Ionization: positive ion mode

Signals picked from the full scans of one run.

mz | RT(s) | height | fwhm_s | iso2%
184.987 | 589 | 1.8e1 | 5 | -
258.890 | 589 | 1.1e1 | 7 | -
1191.628 | 589 | 1.1e1 | 6 | -
113.017 | 590 | 1.2e1 | 2 | -
100.511 | 591 | 3.1e1 | 15 | -
115.965 | 591 | 2.2e1 | 3 | -
143.965 | 592 | 2.4e1 | 8 | -
201.015 | 592 | 2.4e1 | 3 | -
100.508 | 593 | 2.8e1 | 5 | -
111.520 | 594 | 2.5e1 | 19 | -
112.521 | 594 | 1.5e1 | 10 | -
142.968 | 594 | 1.2e1 | 4 | -
185.988 | 595 | 1.9e1 | 4 | -
142.963 | 595 | 1.3e1 | 5 | -
111.978 | 595 | 1.2e1 | 6 | -
114.969 | 595 | 1.2e1 | 6 | -
140.998 | 596 | 1.4e1 | 4 | -
201.011 | 598 | 3.1e1 | 11 | -
128.954 | 598 | 4.2e1 | 8 | -
183.084 | 598 | 3.6e1 | 6 | -
460.277 | 598 | 2.3e1 | 13 | -
318.301 | 598 | 1.8e1 | 3 | -
416.225 | 598 | 1.5e1 | 4 | -
184.988 | 599 | 2.1e1 | 6 | -
446.254 | 599 | 1.7e1 | 7 | -
415.212 | 599 | 3.4e1 | 5 | -
115.966 | 599 | 2.1e1 | 7 | -
139.989 | 601 | 2.9e1 | 13 | -
165.987 | 601 | 1.1e1 | 5 | -
158.005 | 602 | 1.5e1 | 6 | -
182.977 | 603 | 2.3e1 | 8 | -
130.966 | 603 | 3.5e1 | 7 | -
111.983 | 605 | 2.1e1 | 4 | -
128.955 | 607 | 4.2e1 | 50 | -
100.510 | 607 | 3.7e1 | 20 | -
169.988 | 607 | 1.3e1 | 5 | -
100.011 | 607 | 1.1e1 | 22 | -
139.988 | 607 | 3.2e1 | 12 | -
337.245 | 608 | 3.0e1 | 5 | -
142.967 | 608 | 1.3e1 | 6 | -
191.184 | 609 | 1.7e1 | 4 | -
416.219 | 609 | 1.4e1 | 6 | -
347.310 | 610 | 1.4e1 | 3 | -
360.312 | 610 | 2.8e1 | 4 | -
571.247 | 610 | 1.3e1 | 7 | -
368.153 | 611 | 4.5e1 | 5 | -
366.150 | 611 | 4.3e1 | 14 | -
732.311 | 611 | 2.4e1 | 3 | -
355.275 | 611 | 1.1e1 | 3 | -
677.379 | 611 | 3.8e1 | 4 | -
368.146 | 611 | 3.3e1 | 4 | -
700.361 | 611 | 3.1e1 | 12 | -
1032.518 | 611 | 1.5e1 | 5 | -
100.509 | 612 | 2.7e1 | 8 | -
185.988 | 612 | 1.3e1 | 3 | -
335.265 | 612 | 4.4e1 | 3 | -
113.016 | 613 | 1.3e1 | 5 | -
354.277 | 613 | 6.0e1 | 11 | -
102.092 | 613 | 1.9e1 | 8 | -
415.217 | 614 | 2.7e1 | 8 | -
115.969 | 614 | 2.5e1 | 18 | -
660.370 | 614 | 3.7e1 | 11 | -
569.241 | 614 | 2.1e1 | 6 | -
366.649 | 614 | 1.7e1 | 8 | -
261.229 | 615 | 4.2e1 | 5 | -
155.001 | 615 | 2.7e1 | 6 | -
705.326 | 615 | 2.2e1 | 6 | -
678.392 | 615 | 1.6e1 | 8 | -
695.413 | 615 | 4.4e1 | 6 | -
130.969 | 615 | 3.7e1 | 19 | -
135.123 | 615 | 1.3e1 | 4 | -
498.321 | 616 | 3.4e1 | 5 | -
381.264 | 616 | 1.9e1 | 3 | -
360.318 | 617 | 2.9e1 | 7 | -
677.386 | 617 | 2.6e1 | 5 | -
241.891 | 617 | 1.9e1 | 5 | -
297.241 | 617 | 1.1e1 | 3 | -
367.153 | 617 | 5.2e1 | 9 | -
337.247 | 617 | 2.3e1 | 5 | -
704.340 | 617 | 1.1e1 | 4 | -
335.261 | 618 | 6.0e1 | 8 | -
367.648 | 618 | 2.4e1 | 7 | -
346.303 | 619 | 3.1e1 | 10 | -
182.987 | 619 | 2.4e1 | 7 | -
169.980 | 619 | 1.1e1 | 8 | -
346.296 | 620 | 2.5e1 | 4 | -
677.381 | 620 | 2.5e1 | 4 | -
404.337 | 620 | 1.7e1 | 7 | -
111.521 | 621 | 2.1e1 | 12 | -
241.887 | 622 | 1.8e1 | 3 | -
573.233 | 624 | 1.3e1 | 2 | -
184.991 | 624 | 1.8e1 | 6 | -
201.012 | 624 | 1.8e1 | 4 | -
492.281 | 625 | 3.2e1 | 5 | -
368.656 | 626 | 1.3e1 | 5 | -
113.019 | 626 | 1.2e1 | 5 | -
184.988 | 626 | 1.6e1 | 4 | -
186.963 | 627 | 3.6e1 | 5 | -
701.360 | 627 | 3.1e1 | 3 | -
143.957 | 627 | 2.2e1 | 3 | -
515.328 | 627 | 3.5e1 | 6 | -
493.279 | 627 | 1.1e1 | 3 | -
705.831 | 628 | 2.4e1 | 4 | -
733.290 | 628 | 2.3e1 | 5 | -
241.885 | 628 | 2.2e1 | 8 | -
704.834 | 628 | 1.6e1 | 6 | -
286.121 | 628 | 1.3e1 | 6 | -
705.342 | 628 | 3.9e1 | 4 | -
102.093 | 628 | 2.1e1 | 6 | -
615.313 | 628 | 1.5e1 | 4 | -
111.519 | 629 | 2.1e1 | 14 | -
368.149 | 629 | 4.2e1 | 5 | -
677.372 | 629 | 3.2e1 | 6 | -
110.018 | 629 | 2.9e1 | 8 | -
143.965 | 630 | 1.8e1 | 4 | -
701.353 | 630 | 1.8e1 | 3 | -
112.515 | 630 | 1.6e1 | 7 | -
182.983 | 631 | 2.8e1 | 6 | -
159.971 | 631 | 1.4e1 | 10 | -
139.989 | 631 | 2.8e1 | 7 | -
468.312 | 631 | 1.4e1 | 5 | -
158.005 | 631 | 1.4e1 | 4 | -
478.285 | 632 | 2.2e1 | 5 | -
201.014 | 632 | 2.0e1 | 3 | -
293.216 | 633 | 2.1e1 | 4 | -
452.246 | 634 | 2.0e1 | 5 | -
186.963 | 634 | 3.5e1 | 2 | -
185.980 | 635 | 1.6e1 | 6 | -
145.961 | 635 | 1.1e1 | 6 | -
115.965 | 636 | 2.1e1 | 16 | -
155.004 | 636 | 1.9e1 | 4 | -
112.961 | 636 | 1.3e1 | 10 | -
595.293 | 637 | 3.1e1 | 8 | -
117.958 | 637 | 1.2e1 | 5 | -
453.267 | 637 | 1.1e1 | 5 | -
452.238 | 638 | 2.3e1 | 4 | -
515.318 | 638 | 1.6e1 | 11 | -
492.280 | 638 | 5.0e1 | 6 | -
497.315 | 638 | 1.8e1 | 5 | -
113.015 | 638 | 1.8e1 | 6 | -
241.887 | 639 | 2.0e1 | 4 | -
111.982 | 639 | 1.7e1 | 2 | -
493.280 | 640 | 1.5e1 | 8 | -
732.296 | 640 | 1.3e1 | 4 | -
143.964 | 640 | 2.8e1 | 4 | -
336.278 | 640 | 1.4e1 | 4 | -
139.991 | 641 | 3.2e1 | 13 | -
186.966 | 641 | 2.9e1 | 5 | -
130.969 | 641 | 2.5e1 | 8 | -
101.072 | 642 | 1.1e1 | 14 | -
111.522 | 642 | 2.2e1 | 25 | -
733.272 | 642 | 1.1e1 | 6 | -
367.148 | 643 | 3.2e1 | 7 | -
130.966 | 643 | 2.5e1 | 6 | -
497.314 | 643 | 1.9e1 | 4 | -
101.509 | 643 | 1.1e1 | 6 | -
699.366 | 644 | 5.4e1 | 5 | -
117.963 | 644 | 1.2e1 | 6 | -
114.972 | 644 | 1.1e1 | 5 | -
571.244 | 644 | 1.1e1 | 4 | -
492.272 | 645 | 1.8e1 | 5 | -
158.007 | 645 | 1.8e1 | 4 | -
243.889 | 645 | 1.4e1 | 4 | -
452.249 | 645 | 1.1e1 | 3 | -
140.995 | 646 | 1.6e1 | 8 | -
201.010 | 646 | 2.6e1 | 4 | -
130.973 | 647 | 2.1e1 | 8 | -
335.265 | 648 | 4.9e1 | 5 | -
155.000 | 648 | 2.2e1 | 3 | -
1046.548 | 648 | 1.8e1 | 4 | -
158.002 | 648 | 1.5e1 | 9 | -
477.289 | 649 | 4.7e1 | 6 | -
336.263 | 649 | 1.6e1 | 8 | -
595.284 | 649 | 2.7e1 | 5 | -
577.260 | 650 | 1.6e1 | 4 | -
110.017 | 650 | 3.6e1 | 4 | -
115.967 | 650 | 2.3e1 | 6 | -
158.964 | 651 | 6.1e1 | 20 | -
112.958 | 651 | 1.3e1 | 5 | -
113.966 | 652 | 5.8e1 | 24 | -
101.070 | 652 | 1.1e1 | 6 | -
165.993 | 653 | 1.2e1 | 5 | -
130.968 | 654 | 2.9e1 | 5 | -
184.989 | 654 | 2.7e1 | 12 | -
186.963 | 655 | 3.5e1 | 3 | -
139.989 | 655 | 3.0e1 | 4 | -
1016.518 | 655 | 2.0e1 | 6 | -
111.981 | 655 | 1.3e1 | 5 | -
182.989 | 656 | 2.7e1 | 4 | -
115.965 | 656 | 2.5e1 | 6 | -
159.974 | 656 | 1.1e1 | 4 | -
113.016 | 656 | 1.5e1 | 17 | -
140.995 | 657 | 1.3e1 | 6 | -
520.269 | 658 | 2.9e1 | 4 | -
145.960 | 658 | 1.2e1 | 4 | -
117.966 | 659 | 1.4e1 | 6 | -
110.020 | 659 | 4.4e1 | 40 | -
1017.538 | 659 | 1.5e1 | 5 | -
130.971 | 660 | 2.1e1 | 5 | -
201.009 | 661 | 1.5e1 | 3 | -
184.987 | 662 | 2.7e1 | 8 | -
112.958 | 662 | 1.2e1 | 6 | -
143.967 | 663 | 2.1e1 | 4 | -
560.192 | 663 | 1.3e1 | 3 | -
506.272 | 663 | 3.5e1 | 4 | -
1010.531 | 664 | 1.2e1 | 5 | -
527.240 | 665 | 3.9e1 | 6 | -
113.018 | 666 | 1.5e1 | 10 | -
558.179 | 666 | 4.5e1 | 4 | -
528.249 | 666 | 1.2e1 | 6 | -
1009.499 | 667 | 2.5e1 | 8 | -
184.991 | 667 | 2.2e1 | 5 | -
201.010 | 667 | 2.0e1 | 4 | -
111.980 | 667 | 1.5e1 | 5 | -
469.241 | 667 | 5.2e1 | 11 | -
241.892 | 667 | 1.5e1 | 5 | -
169.981 | 667 | 1.4e1 | 7 | -
982.534 | 668 | 4.4e1 | 5 | -
481.302 | 668 | 1.6e1 | 3 | -
366.377 | 668 | 1.1e1 | 5 | -
577.284 | 668 | 2.1e1 | 4 | -
527.247 | 669 | 3.0e1 | 4 | -
139.987 | 669 | 2.8e1 | 9 | -
130.972 | 669 | 1.9e1 | 16 | -
470.236 | 669 | 1.3e1 | 7 | -
563.181 | 669 | 1.6e1 | 3 | -
507.264 | 670 | 1.5e1 | 5 | -
983.553 | 670 | 1.5e1 | 5 | -
117.968 | 670 | 1.1e1 | 3 | -
240.099 | 670 | 2.9e1 | 5 | -
278.627 | 670 | 1.3e1 | 2 | -
288.131 | 670 | 1.2e1 | 3 | -
534.206 | 670 | 1.1e1 | 7 | -
480.309 | 671 | 5.6e1 | 4 | -
115.966 | 671 | 2.6e1 | 13 | -
619.254 | 671 | 2.5e1 | 8 | -
452.242 | 671 | 5.9e1 | 7 | -
480.300 | 671 | 5.0e1 | 8 | -
412.205 | 671 | 2.6e1 | 5 | -
337.174 | 671 | 1.7e1 | 7 | -
502.330 | 671 | 1.5e1 | 3 | -
158.010 | 671 | 1.4e1 | 6 | -
100.011 | 671 | 1.1e1 | 6 | -
471.147 | 672 | 2.0e1 | 5 | -
335.167 | 672 | 1.3e1 | 5 | -
580.288 | 673 | 6.4e1 | 13 | -
633.200 | 673 | 5.8e1 | 10 | -
186.965 | 673 | 2.7e1 | 6 | -
637.200 | 673 | 2.6e1 | 4 | -
141.000 | 673 | 1.5e1 | 11 | -
632.198 | 673 | 4.7e1 | 8 | -
636.200 | 673 | 1.9e1 | 8 | -
412.216 | 674 | 3.5e1 | 12 | -
596.303 | 674 | 2.2e1 | 4 | -
102.096 | 674 | 1.5e1 | 4 | -
111.985 | 674 | 1.3e1 | 5 | -
158.965 | 674 | 5.5e1 | 20 | -
128.952 | 674 | 2.0e1 | 5 | -
548.297 | 674 | 1.7e1 | 5 | -
581.288 | 675 | 2.7e1 | 5 | -
184.988 | 675 | 2.7e1 | 8 | -
502.346 | 675 | 1.1e1 | 4 | -
635.206 | 675 | 6.2e1 | 7 | -
561.266 | 675 | 4.6e1 | 17 | -
338.279 | 675 | 1.9e1 | 9 | -
601.259 | 675 | 1.8e1 | 6 | -
101.073 | 675 | 1.4e1 | 5 | -
527.244 | 676 | 3.1e1 | 5 | -
560.385 | 676 | 6.1e1 | 7 | -
532.349 | 676 | 4.6e1 | 4 | -
113.017 | 676 | 1.8e1 | 8 | -
532.357 | 677 | 4.9e1 | 4 | -
287.635 | 677 | 2.4e1 | 8 | -
287.130 | 677 | 1.3e1 | 5 | -
158.000 | 677 | 1.3e1 | 4 | -
568.243 | 677 | 3.3e1 | 4 | -
983.529 | 677 | 1.6e1 | 4 | -
461.186 | 677 | 1.2e1 | 4 | -
241.890 | 678 | 1.8e1 | 3 | -
336.270 | 678 | 1.6e1 | 2 | -
410.197 | 678 | 1.3e1 | 5 | -
467.133 | 678 | 1.3e1 | 5 | -
111.981 | 678 | 1.1e1 | 3 | -
637.206 | 678 | 3.3e1 | 6 | -
558.169 | 678 | 3.1e1 | 3 | -
559.174 | 678 | 2.9e1 | 5 | -
596.318 | 678 | 2.7e1 | 6 | -
562.272 | 678 | 1.9e1 | 5 | -
261.229 | 679 | 4.2e1 | 5 | -
482.322 | 679 | 2.7e1 | 6 | -
577.225 | 679 | 1.5e1 | 5 | -
117.964 | 679 | 1.2e1 | 9 | -
619.261 | 679 | 3.2e1 | 4 | -
182.977 | 679 | 2.6e1 | 4 | -
546.789 | 679 | 1.8e1 | 6 | -
366.377 | 679 | 1.2e1 | 4 | -
634.192 | 680 | 2.4e1 | 8 | -
581.281 | 680 | 2.6e1 | 5 | -
335.163 | 680 | 1.6e1 | 2 | -
452.239 | 681 | 4.4e1 | 4 | -
288.633 | 681 | 2.5e1 | 7 | -
596.314 | 681 | 2.5e1 | 6 | -
128.956 | 681 | 2.4e1 | 9 | -
130.969 | 681 | 2.1e1 | 4 | -
453.251 | 681 | 2.0e1 | 6 | -
571.257 | 681 | 1.3e1 | 3 | -
139.994 | 681 | 3.2e1 | 5 | -
113.965 | 682 | 5.0e1 | 10 | -
355.288 | 682 | 1.8e1 | 3 | -
635.213 | 682 | 5.9e1 | 3 | -
115.963 | 682 | 1.8e1 | 3 | -
1026.511 | 682 | 1.2e1 | 4 | -
470.250 | 683 | 1.7e1 | 2 | -
201.011 | 683 | 1.5e1 | 4 | -
261.225 | 684 | 4.9e1 | 12 | -
130.971 | 684 | 1.7e1 | 4 | -
401.290 | 684 | 1.1e1 | 5 | -
186.967 | 684 | 3.3e1 | 5 | -
155.000 | 684 | 2.7e1 | 7 | -
569.239 | 684 | 2.1e1 | 4 | -
992.620 | 684 | 1.4e1 | 4 | -
560.382 | 685 | 4.5e1 | 3 | -
460.293 | 685 | 2.4e1 | 6 | -
113.963 | 685 | 4.5e1 | 3 | -
229.053 | 685 | 2.0e1 | 3 | -
115.966 | 685 | 1.9e1 | 8 | -
482.330 | 686 | 2.9e1 | 9 | -
471.258 | 686 | 2.4e1 | 8 | -
355.286 | 686 | 1.4e1 | 3 | -
276.216 | 686 | 1.3e1 | 4 | -
452.246 | 686 | 4.2e1 | 5 | -
619.253 | 686 | 2.5e1 | 4 | -
542.325 | 686 | 2.1e1 | 5 | -
581.275 | 686 | 2.1e1 | 4 | -
140.992 | 686 | 1.4e1 | 7 | -
632.209 | 687 | 3.4e1 | 5 | -
558.176 | 687 | 2.7e1 | 6 | -
563.191 | 687 | 2.2e1 | 8 | -
527.234 | 688 | 3.1e1 | 9 | -
259.212 | 688 | 2.4e1 | 7 | -
287.632 | 688 | 2.2e1 | 4 | -
560.188 | 688 | 2.7e1 | 13 | -
634.211 | 688 | 2.1e1 | 7 | -
300.982 | 688 | 2.0e1 | 4 | -
488.257 | 689 | 5.2e1 | 8 | -
633.197 | 689 | 4.9e1 | 8 | -
100.509 | 689 | 3.8e1 | 71 | -
412.213 | 689 | 2.6e1 | 6 | -
334.248 | 689 | 2.5e1 | 5 | -
632.198 | 689 | 5.3e1 | 3 | -
635.204 | 690 | 5.8e1 | 7 | -
113.966 | 690 | 4.7e1 | 21 | -
489.257 | 690 | 4.3e1 | 3 | -
111.521 | 690 | 2.5e1 | 5 | -
184.988 | 690 | 2.1e1 | 4 | -
110.019 | 690 | 3.5e1 | 33 | -
527.249 | 690 | 3.3e1 | 4 | -
596.318 | 690 | 2.5e1 | 4 | -
182.962 | 690 | 1.3e1 | 3 | -
559.178 | 691 | 2.1e1 | 11 | -
182.991 | 691 | 2.0e1 | 5 | -
467.125 | 691 | 1.3e1 | 4 | -
453.263 | 691 | 1.4e1 | 5 | -
984.551 | 692 | 1.7e1 | 4 | -
410.201 | 692 | 1.4e1 | 5 | -
992.602 | 692 | 3.4e1 | 5 | -
565.202 | 692 | 1.8e1 | 3 | -
539.272 | 693 | 2.6e1 | 5 | -
543.777 | 693 | 1.4e1 | 5 | -
568.233 | 693 | 5.8e1 | 11 | -
489.261 | 693 | 4.3e1 | 4 | -
130.968 | 693 | 2.0e1 | 10 | -
561.380 | 694 | 4.1e1 | 5 | -
570.232 | 694 | 1.2e1 | 6 | -
501.288 | 694 | 1.2e1 | 6 | -
139.991 | 694 | 3.1e1 | 9 | -
542.311 | 694 | 3.0e1 | 8 | -
300.979 | 694 | 1.3e1 | 4 | -
543.285 | 695 | 3.2e1 | 6 | -
243.214 | 695 | 2.7e1 | 6 | -
1051.627 | 695 | 2.3e1 | 7 | -
115.965 | 695 | 2.2e1 | 4 | -
309.210 | 695 | 1.9e1 | 4 | -
566.225 | 695 | 1.9e1 | 4 | -
287.634 | 695 | 2.8e1 | 5 | -
113.014 | 695 | 2.1e1 | 3 | -
112.522 | 695 | 1.5e1 | 5 | -
507.269 | 696 | 5.4e1 | 6 | -
527.230 | 696 | 1.8e1 | 5 | -
102.090 | 696 | 1.1e1 | 5 | -
467.134 | 696 | 1.1e1 | 3 | -
568.244 | 696 | 4.6e1 | 5 | -
563.191 | 696 | 1.6e1 | 5 | -
516.347 | 697 | 1.2e1 | 7 | -
505.259 | 697 | 3.5e1 | 4 | -
547.372 | 697 | 2.8e1 | 5 | -
573.246 | 697 | 1.4e1 | 5 | -
145.959 | 697 | 1.3e1 | 3 | -
524.291 | 697 | 1.1e1 | 3 | -
489.258 | 698 | 4.1e1 | 7 | -
